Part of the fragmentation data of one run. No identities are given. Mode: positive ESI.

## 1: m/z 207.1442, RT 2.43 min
82.102/96
93.084/42
109.077/79
115.032/70
132.052/66
135.042/87
135.079/70
136.001/79
145.933/55
163.932/66
166.088/75
195.053/100
205.083/70
205.128/42

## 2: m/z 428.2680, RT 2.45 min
127.038/4
133.085/6
173.082/5
182.072/5
188.987/5
221.140/4
227.087/4
243.142/4
282.194/5
381.134/4
411.221/100
411.286/7
412.225/30
419.191/4

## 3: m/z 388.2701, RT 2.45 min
119.082/19
133.024/19
149.097/28
163.103/22
190.133/19
193.113/21
207.138/60
265.165/20
325.693/25
347.102/20
371.225/100
372.228/52
373.242/22
379.229/21

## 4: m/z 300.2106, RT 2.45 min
114.095/69
132.105/76
143.096/68
167.059/71
193.140/69
197.040/76
216.122/65
226.997/68
257.249/81
260.808/100
269.065/65
271.191/78
281.256/68
283.158/89

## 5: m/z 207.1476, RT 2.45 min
98.971/52
101.976/97
105.067/61
109.064/48
113.959/76
140.048/100
145.926/73
164.060/98
170.009/69
171.121/50
188.082/76
189.129/65

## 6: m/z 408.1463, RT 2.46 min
111.044/58
117.056/59
131.965/44
163.039/55
206.070/49
233.085/47
270.114/47
278.121/58
317.180/45
349.189/100
371.073/53
388.211/56
391.248/52
405.103/47

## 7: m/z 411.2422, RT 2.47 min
199.096/42
213.056/53
219.129/43
230.053/36
239.087/35
241.157/43
261.130/34
274.990/36
353.260/39
369.132/34
371.191/33
382.215/33
393.120/34
409.183/100

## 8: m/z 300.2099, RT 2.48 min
117.090/50
120.061/51
121.071/57
145.060/57
193.132/50
205.088/63
210.230/60
237.091/56
239.088/100
243.940/52
257.100/57
257.244/62
269.081/56
279.097/51

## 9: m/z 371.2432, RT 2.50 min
133.083/100
165.990/33
177.106/30
195.009/31
195.121/28
209.121/34
221.137/27
265.986/29
278.064/28
304.080/30
323.105/30
327.207/30
365.150/43
369.201/28

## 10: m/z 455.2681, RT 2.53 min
131.039/53
227.087/48
242.996/48
261.124/100
281.132/48
305.163/70
365.086/60
370.199/52
412.217/55
417.303/48
439.340/44
453.184/50
453.192/49
453.224/55

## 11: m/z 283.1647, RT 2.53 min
133.065/58
133.100/58
137.108/52
149.139/60
163.077/54
187.968/56
191.116/66
199.169/55
239.078/53
243.083/55
247.071/57
251.084/68
265.140/100
281.141/92

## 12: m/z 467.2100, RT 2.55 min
129.107/90
163.897/81
189.055/90
207.025/76
228.066/69
256.111/69
264.103/69
316.047/76
327.211/100
350.123/72
390.139/71
391.268/78
415.236/69
422.134/76

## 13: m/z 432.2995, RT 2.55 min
121.104/10
133.085/9
135.964/11
177.114/27
221.140/10
222.145/10
243.186/11
265.143/9
285.077/10
327.205/10
388.184/9
415.254/100
416.249/37
430.269/9

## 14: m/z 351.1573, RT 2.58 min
104.089/84
135.114/96
163.075/100
197.057/80
226.080/71
272.126/78
289.147/67
292.967/69
293.103/90
304.767/71
326.717/75
327.207/82
331.103/80
334.166/55

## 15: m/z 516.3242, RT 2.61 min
133.085/8
163.077/9
165.025/8
173.061/11
177.111/30
284.143/13
305.161/9
349.176/14
411.219/10
455.254/10
499.275/100
499.328/9
500.276/26
501.285/21

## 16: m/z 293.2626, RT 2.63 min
85.029/25
111.085/24
118.068/20
135.038/23
142.126/21
160.134/100
161.138/43
203.104/20
230.981/28
233.118/24
251.151/20
273.220/25
281.062/22
291.086/24

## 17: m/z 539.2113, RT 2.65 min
130.090/41
166.098/44
181.087/39
205.912/43
221.149/37
245.069/42
260.149/37
279.147/40
324.121/43
334.198/40
373.137/44
493.178/40
536.166/52
537.237/100

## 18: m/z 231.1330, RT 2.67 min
121.099/54
133.097/44
141.086/48
144.954/49
150.913/74
157.087/93
185.116/66
193.063/53
195.101/100
199.031/41
199.133/54
211.094/44
213.108/85
215.111/55

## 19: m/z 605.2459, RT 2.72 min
167.069/64
187.144/59
200.176/56
285.141/64
337.090/66
363.156/62
407.068/56
426.097/57
427.063/56
428.157/73
481.765/64
507.546/58
557.189/62
602.710/100

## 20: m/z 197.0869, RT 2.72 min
116.976/82
139.129/57
146.104/48
149.083/66
153.050/100
157.015/54
158.943/52
179.076/90
180.058/33
180.948/61
195.126/51

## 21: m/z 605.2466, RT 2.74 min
155.083/42
219.120/73
249.112/100
261.149/42
267.118/47
307.096/45
359.102/42
454.422/50
543.300/54
543.340/45
579.204/45
587.328/70
589.354/43
603.226/42

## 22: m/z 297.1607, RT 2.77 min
107.049/19
131.049/18
143.046/18
181.053/22
182.056/22
205.085/18
211.082/23
239.088/100
250.118/19
258.082/23
279.138/50
281.102/19
281.136/21
295.117/26

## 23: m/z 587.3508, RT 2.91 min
133.091/30
135.102/30
151.093/33
157.077/29
173.087/30
181.049/49
195.123/31
263.134/33
307.156/30
437.237/33
543.310/31
547.745/30
584.283/42
585.283/100

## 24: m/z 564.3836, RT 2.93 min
177.109/24
178.118/16
199.071/16
202.092/17
265.163/24
310.192/19
353.214/27
371.226/20
493.565/20
547.333/100
548.331/33
560.605/22
561.160/42
562.171/19

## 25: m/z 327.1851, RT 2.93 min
133.084/43
188.101/44
230.112/48
241.133/48
252.129/78
274.138/50
282.074/56
283.145/44
287.146/81
305.145/43
316.179/88
316.682/100
325.169/84
325.199/53

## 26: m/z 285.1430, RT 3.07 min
129.089/41
141.974/32
165.071/53
165.094/47
173.077/59
177.164/60
184.086/35
196.080/36
197.113/41
217.095/43
254.867/35
266.170/44
283.129/100
283.143/84

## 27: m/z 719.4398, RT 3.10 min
133.086/80
137.057/58
155.066/48
177.110/51
199.091/81
205.089/47
218.085/49
283.183/45
299.023/71
372.796/46
440.668/46
559.677/47
676.370/57
717.365/100

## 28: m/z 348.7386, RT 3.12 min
91.056/31
133.086/52
155.071/34
163.081/32
177.114/55
199.124/66
221.134/51
232.124/59
239.152/33
265.157/34
310.085/70
311.083/32
340.206/100
341.216/58

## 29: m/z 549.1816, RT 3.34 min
133.081/81
147.114/80
168.035/83
196.058/85
244.107/88
251.085/76
318.166/95
337.162/81
498.783/85
501.222/92
506.157/100
533.300/85
539.564/85
545.823/90

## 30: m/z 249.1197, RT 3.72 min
121.924/68
123.083/81
142.046/100
147.039/76
147.085/82
149.100/88
161.921/87
164.928/66
173.053/74
203.039/76
205.100/66
214.092/74
216.138/81
247.076/75

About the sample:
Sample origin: Homo sapiens
Mass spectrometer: maXis
Clinical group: healthy
Method: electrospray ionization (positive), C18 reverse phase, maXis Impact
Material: skin swab
Extract: ethanol-water (1:1)
Dataset: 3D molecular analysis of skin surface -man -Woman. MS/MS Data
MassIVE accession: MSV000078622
